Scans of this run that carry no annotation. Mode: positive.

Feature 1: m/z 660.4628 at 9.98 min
Ion m/z = 81.029 99.082 117.091 158.967 184.887 186.120 215.151 216.917 226.952 228.814 233.173 247.826 267.177 273.188 273.699 320.864 351.731 408.270 409.766 438.792 456.841 467.316 496.334 505.336 555.369 657.446 657.778 658.104
abundance = 18 13 33 21 12 13 15 15 18 16 9 32 13 23 11 11 12 10 10 10 15 13 12 11 10 100 30 20

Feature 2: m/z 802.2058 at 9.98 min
Ion m/z = 140.143 158.965 184.895 226.952 276.943 324.908 362.904 362.929 430.915 492.893 498.823 498.903 558.368 634.871 674.115 702.863 711.117 718.237 783.201 783.534 783.878 784.224 784.300 784.539 787.531 795.515 800.546 802.203
abundance = 8 36 7 100 7 9 8 15 19 7 9 49 8 8 7 8 8 7 9 48 43 14 7 11 12 10 9 66

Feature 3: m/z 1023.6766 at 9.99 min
Ion m/z = 158.965 198.083 226.950 243.943 308.954 362.922 365.137 368.849 430.918 439.891 447.905 498.891 558.896 686.085 719.864 818.702 966.174 980.481 983.216 988.667 989.167 989.691 990.185 990.572 990.697 991.166 992.251 997.026
abundance = 26 7 61 12 7 22 28 12 12 8 10 8 8 8 7 7 7 8 12 72 100 68 61 7 56 10 8 8

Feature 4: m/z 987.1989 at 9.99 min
Ion m/z = 87.045 158.963 205.086 214.140 226.952 337.097 341.195 362.927 430.894 447.300 498.895 515.883 567.857 737.493 836.737 840.102 937.610 947.962 949.214 953.490 965.666 966.167 966.659 967.166 967.671 984.702 985.697 987.208
abundance = 36 53 18 18 100 21 24 29 21 24 15 18 18 22 16 18 21 17 17 18 47 71 77 45 25 18 28 64

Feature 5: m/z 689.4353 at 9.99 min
Ion m/z = 158.962 216.923 226.948 420.886 621.388 666.775 667.104 667.456 667.792 667.869 668.128 668.461 668.801 669.110 685.438 686.121 686.460 686.802 687.472 689.443
abundance = 7 7 6 5 4 10 11 62 100 4 43 21 5 5 6 8 20 12 9 16

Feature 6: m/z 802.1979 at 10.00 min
Ion m/z = 81.032 158.963 226.952 294.942 334.894 339.173 362.920 392.884 430.910 459.371 475.290 498.893 499.890 566.882 743.496 748.019 749.114 783.204 783.546 783.885 784.204 784.546 798.550 799.507 799.544 800.035 800.549 802.207
abundance = 7 29 100 12 8 7 23 8 37 7 10 21 7 14 7 8 8 7 20 31 11 6 7 9 13 12 30 66

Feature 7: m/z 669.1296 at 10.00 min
Ion m/z = 666.774 667.108 667.457
abundance = 21 21 100

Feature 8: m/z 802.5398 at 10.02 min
Ion m/z = 90.977 158.962 226.914 226.950 272.189 294.935 362.919 367.378 430.912 438.171 447.900 498.894 566.893 675.474 695.738 729.165 772.556 783.162 783.195 783.554 783.875 798.802 799.591 800.069 800.537 800.897 802.533
abundance = 10 39 6 100 7 7 26 6 44 7 8 18 12 7 8 6 7 7 8 13 14 7 7 8 15 7 79

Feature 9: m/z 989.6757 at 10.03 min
Ion m/z = 87.045 175.135 226.952 338.104 362.931 621.421 651.855 737.509 838.836 855.819 879.104 936.637 937.138 959.514 959.651 960.148 960.635 965.650 966.164 966.663 967.179 981.197 981.753 986.188 986.691 987.201 987.703 989.684
abundance = 2 1 6 1 1 1 1 1 1 1 1 1 1 1 1 1 1 2 3 4 2 1 1 5 4 6 4 100

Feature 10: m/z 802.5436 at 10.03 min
Ion m/z = 87.046 90.975 101.073 139.075 158.964 175.135 216.925 226.951 271.154 345.227 362.926 412.906 430.916 486.383 498.830 498.893 534.891 548.028 677.022 783.547 783.607 783.870 784.219 784.555 799.529 800.559 800.894 802.535
abundance = 12 5 5 5 20 5 8 100 5 6 15 5 10 6 6 22 7 5 5 22 5 22 16 10 6 14 10 91

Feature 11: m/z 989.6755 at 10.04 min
Ion m/z = 157.125 158.964 226.951 337.105 341.199 362.924 430.913 583.887 634.880 702.886 855.824 960.153 962.465 965.665 966.158 966.647 967.666 986.208 986.678 986.874 987.006 987.206 987.316 987.712 987.782 987.927 988.081 989.684
abundance = 1 2 2 1 1 2 2 1 1 1 1 1 1 5 4 1 1 4 5 1 1 4 1 3 1 1 1 100

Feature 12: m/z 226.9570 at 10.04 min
Ion m/z = 90.977 158.964
abundance = 100 31

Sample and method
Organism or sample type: Homo sapiens
Mass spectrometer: maXis
Material: feces
Data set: Danone fermentation study
Accession: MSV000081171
